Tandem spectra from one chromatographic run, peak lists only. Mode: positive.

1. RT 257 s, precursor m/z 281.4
• 113.1:7
• 116.2:10
• 120.2:100
• 134.2:32
• 136.2:15
• 137.2:11
• 188.2:26
• 189.2:52
• 207.3:9
• 221.3:18
• 221.3:10
• 249.3:7
• 249.4:11
• 263.4:20
• 264.4:13
• 281.4:56
• 281.4:71
• 281.5:14

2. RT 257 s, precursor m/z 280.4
• 113.1:11
• 136.2:30
• 160.2:5
• 178.2:3
• 188.2:100
• 189.2:3
• 206.3:17
• 220.3:35
• 248.3:11
• 248.3:3
• 262.4:2
• 280.4:72
• 280.4:7
• 280.5:13

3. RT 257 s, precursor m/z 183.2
• 69.1:2
• 71.1:28
• 81.2:12
• 93.2:11
• 95.2:15
• 97.2:21
• 99.1:100
• 114.1:11
• 119.2:7
• 123.2:23
• 125.2:26
• 127.2:17
• 137.2:17
• 141.2:10
• 147.2:7
• 155.3:21
• 165.3:27
• 183.3:56

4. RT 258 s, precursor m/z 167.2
• 57.0:4
• 79.1:4
• 80.1:18
• 85.0:40
• 85.1:12
• 103.1:10
• 107.2:27
• 107.2:5
• 108.2:8
• 108.2:15
• 117.2:6
• 121.1:4
• 125.2:5
• 135.2:100
• 149.2:4
• 167.2:4
• 167.2:11
• 167.3:3

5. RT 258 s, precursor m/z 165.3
• 67.1:38
• 81.2:22
• 91.1:21
• 93.2:14
• 95.1:19
• 95.2:28
• 105.2:13
• 109.2:18
• 109.2:36
• 119.2:48
• 123.2:45
• 137.2:100
• 147.2:33
• 150.2:10
• 155.3:12
• 165.2:43
• 165.3:58
• 165.3:15

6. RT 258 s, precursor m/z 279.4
• 111.2:8
• 113.1:11
• 136.2:28
• 147.2:26
• 149.2:6
• 160.2:4
• 188.2:100
• 191.3:4
• 206.3:16
• 219.3:6
• 219.3:8
• 220.3:34
• 221.3:5
• 248.3:11
• 261.4:6
• 279.4:25
• 279.4:19
• 279.4:8

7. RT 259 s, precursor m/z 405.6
• 100.2:4
• 126.2:7
• 127.2:2
• 128.2:4
• 146.2:8
• 154.2:13
• 166.2:7
• 173.5:6
• 196.3:5
• 209.3:4
• 238.3:9
• 256.3:6
• 286.4:79
• 287.4:6
• 405.5:9
• 405.6:100
• 405.6:12
• 405.6:4

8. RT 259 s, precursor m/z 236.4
• 110.1:1
• 148.3:2
• 162.3:3
• 163.2:4
• 163.3:9
• 173.1:2
• 173.5:2
• 176.3:3
• 176.3:2
• 177.3:2
• 177.3:3
• 204.3:2
• 218.3:3
• 218.4:4
• 236.3:3
• 236.4:18
• 236.4:100
• 236.4:11

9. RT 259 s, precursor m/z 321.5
• 81.1:3
• 126.2:7
• 138.2:32
• 144.2:8
• 168.2:8
• 186.3:9
• 229.3:20
• 230.3:10
• 271.3:3
• 271.4:7
• 289.4:10
• 289.4:14
• 303.4:100
• 304.4:10
• 321.4:11
• 321.5:91
• 321.5:43
• 321.5:17

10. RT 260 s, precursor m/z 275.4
• 69.1:5
• 84.1:51
• 86.2:100
• 116.2:6
• 132.2:59
• 144.2:28
• 162.2:4
• 170.3:4
• 198.3:8
• 212.3:7
• 258.4:14
• 275.4:3
• 275.4:21

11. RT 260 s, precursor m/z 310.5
• 88.1:100
• 89.1:24
• 103.1:12
• 135.2:11
• 149.2:16
• 150.2:16
• 161.3:19
• 165.3:23
• 166.3:25
• 192.3:17
• 192.3:17
• 193.3:28
• 209.3:19
• 213.3:13
• 251.4:51
• 252.4:14
• 253.4:37
• 293.4:17

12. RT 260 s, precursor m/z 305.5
• 71.1:5
• 88.2:10
• 217.3:3
• 218.3:4
• 227.3:3
• 245.4:51
• 246.4:3
• 255.4:7
• 258.4:4
• 273.4:100
• 274.4:7
• 287.4:3
• 305.4:8
• 305.5:80
• 305.5:10
• 305.5:3

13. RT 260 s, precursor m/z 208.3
• 57.0:3
• 85.0:100
• 103.1:22
• 121.1:8
• 126.1:17
• 144.1:15
• 148.3:3
• 151.2:4
• 176.3:3
• 208.3:2
• 208.3:48
• 208.4:3

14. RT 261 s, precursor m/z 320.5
• 124.2:2
• 148.3:3
• 229.3:20
• 230.3:9
• 243.4:3
• 261.3:5
• 261.4:3
• 271.4:5
• 275.4:3
• 289.4:7
• 289.4:9
• 303.4:96
• 320.4:4
• 320.5:27
• 320.5:100
• 320.5:20

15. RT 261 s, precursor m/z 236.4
• 81.2:2
• 148.3:2
• 155.1:2
• 162.3:3
• 163.3:7
• 164.3:6
• 173.1:2
• 176.3:5
• 190.3:3
• 195.3:2
• 201.3:2
• 204.3:5
• 218.3:5
• 218.4:6
• 236.3:6
• 236.4:36
• 236.4:100
• 236.4:33

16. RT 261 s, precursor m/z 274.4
• 69.1:7
• 84.1:44
• 86.2:100
• 111.2:9
• 116.2:7
• 132.2:58
• 139.2:3
• 144.2:26
• 198.3:8
• 238.4:9
• 239.3:14
• 241.4:6
• 256.4:16
• 258.4:15
• 274.4:27
• 274.4:78
• 274.5:48

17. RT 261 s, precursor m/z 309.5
• 59.1:10
• 88.1:100
• 132.2:14
• 149.2:4
• 149.2:27
• 160.2:14
• 165.3:28
• 190.3:14
• 191.3:19
• 192.3:34
• 208.3:19
• 250.4:53
• 252.4:39
• 277.4:12
• 291.4:12
• 309.5:52
• 309.5:20

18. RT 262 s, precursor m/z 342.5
• 70.1:13
• 87.1:12
• 97.1:8
• 163.2:16
• 173.5:26
• 195.3:42
• 205.3:11
• 261.4:13
• 283.4:23
• 307.4:23
• 324.5:13
• 324.5:14
• 326.4:14
• 342.5:24
• 342.5:100
• 342.5:71
• 342.6:37

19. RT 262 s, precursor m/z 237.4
• 99.1:3
• 107.2:3
• 121.2:3
• 146.8:3
• 163.2:26
• 173.1:5
• 177.2:5
• 177.3:4
• 177.3:7
• 196.4:4
• 205.3:7
• 219.3:4
• 219.3:3
• 219.4:4
• 237.4:100
• 237.4:14
• 237.4:11
• 237.4:8

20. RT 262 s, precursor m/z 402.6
• 75.1:9
• 89.1:27
• 133.2:25
• 239.4:100
• 240.4:10
• 260.4:8
• 301.4:45
• 321.4:8
• 349.4:6
• 349.5:7
• 367.5:14
• 367.5:18
• 388.6:9
• 402.6:14
• 402.6:43
• 402.6:8

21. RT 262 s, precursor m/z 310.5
• 88.1:36
• 132.2:6
• 149.2:8
• 157.2:1
• 160.2:4
• 165.3:10
• 178.3:3
• 190.3:4
• 191.3:5
• 192.3:11
• 208.3:7
• 223.4:3
• 232.4:3
• 250.4:16
• 252.4:13
• 310.5:100
• 310.5:10

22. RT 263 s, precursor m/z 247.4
• 109.2:3
• 159.3:3
• 169.2:2
• 173.3:2
• 173.5:7
• 174.3:4
• 186.3:5
• 187.3:4
• 188.3:7
• 201.3:32
• 203.4:6
• 229.3:4
• 229.4:47
• 233.3:4
• 247.3:7
• 247.4:25
• 247.4:100
• 247.4:18

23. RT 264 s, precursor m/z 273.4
• 70.1:6
• 111.2:6
• 157.2:3
• 173.5:5
• 173.5:4
• 225.3:9
• 226.3:47
• 227.3:9
• 239.3:5
• 239.4:5
• 240.4:71
• 255.4:6
• 255.4:100
• 256.4:4
• 273.2:8
• 273.4:19
• 273.4:89
• 273.5:14

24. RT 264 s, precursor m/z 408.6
• 103.1:77
• 149.2:64
• 313.4:33
• 331.4:46
• 352.5:33
• 359.5:38
• 361.5:32
• 376.5:40
• 377.5:100
• 377.5:40
• 379.5:42
• 379.5:58
• 393.5:63
• 393.6:49
• 394.5:75
• 394.5:95
• 394.6:61
• 395.5:86

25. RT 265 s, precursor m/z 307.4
• 61.1:8
• 84.1:40
• 87.1:5
• 104.2:67
• 116.2:11
• 144.2:17
• 147.2:61
• 164.2:100
• 165.2:3
• 182.3:7
• 230.3:10
• 275.4:5
• 275.4:3
• 289.4:7
• 290.4:13
• 307.4:31
• 307.5:33
• 307.5:8

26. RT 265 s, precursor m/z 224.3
• 58.1:8
• 79.1:11
• 91.1:25
• 93.2:31
• 105.2:24
• 114.1:64
• 121.2:15
• 129.2:21
• 132.1:10
• 142.1:39
• 160.1:13
• 164.3:22
• 165.2:25
• 174.3:23
• 192.3:30
• 206.3:10
• 224.4:100
• 224.4:28

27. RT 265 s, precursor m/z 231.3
• 55.1:2
• 72.2:18
• 106.1:1
• 132.2:6
• 150.1:1
• 187.3:2
• 188.3:11
• 203.3:3
• 215.3:1
• 216.3:17
• 231.3:1
• 231.3:100
• 231.4:2
• 231.4:1

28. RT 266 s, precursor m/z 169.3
• 55.1:5
• 71.1:3
• 79.1:7
• 81.2:20
• 83.1:8
• 95.2:5
• 99.1:3
• 107.2:6
• 109.2:100
• 111.2:57
• 123.2:28
• 127.2:4
• 128.1:5
• 141.2:6
• 141.2:4
• 151.2:28
• 169.2:44
• 169.3:15

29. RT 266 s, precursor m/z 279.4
• 147.2:3
• 179.3:17
• 188.3:10
• 190.3:4
• 203.3:6
• 203.3:23
• 204.3:5
• 221.3:6
• 231.3:100
• 232.3:4
• 232.3:4
• 236.4:4
• 249.4:12
• 250.4:7
• 263.4:48
• 264.4:9

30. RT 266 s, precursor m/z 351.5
• 173.5:9
• 273.4:5
• 274.4:5
• 291.4:8
• 301.4:4
• 305.5:6
• 311.4:5
• 316.4:4
• 319.4:30
• 320.4:5
• 333.5:19
• 334.5:11
• 351.5:10
• 351.5:100
• 351.5:47
• 351.6:12

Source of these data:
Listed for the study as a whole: Synechococcus, environmental samples
Mass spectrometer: Orbitrap ID-X
Method: Orbitrap ID-X, positive mode, MS2
Extract: PPL solid-phase extraction
Data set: DOM Interlab-LCMS 2021 - lab13
Tags: DOM, Interlab study
MassIVE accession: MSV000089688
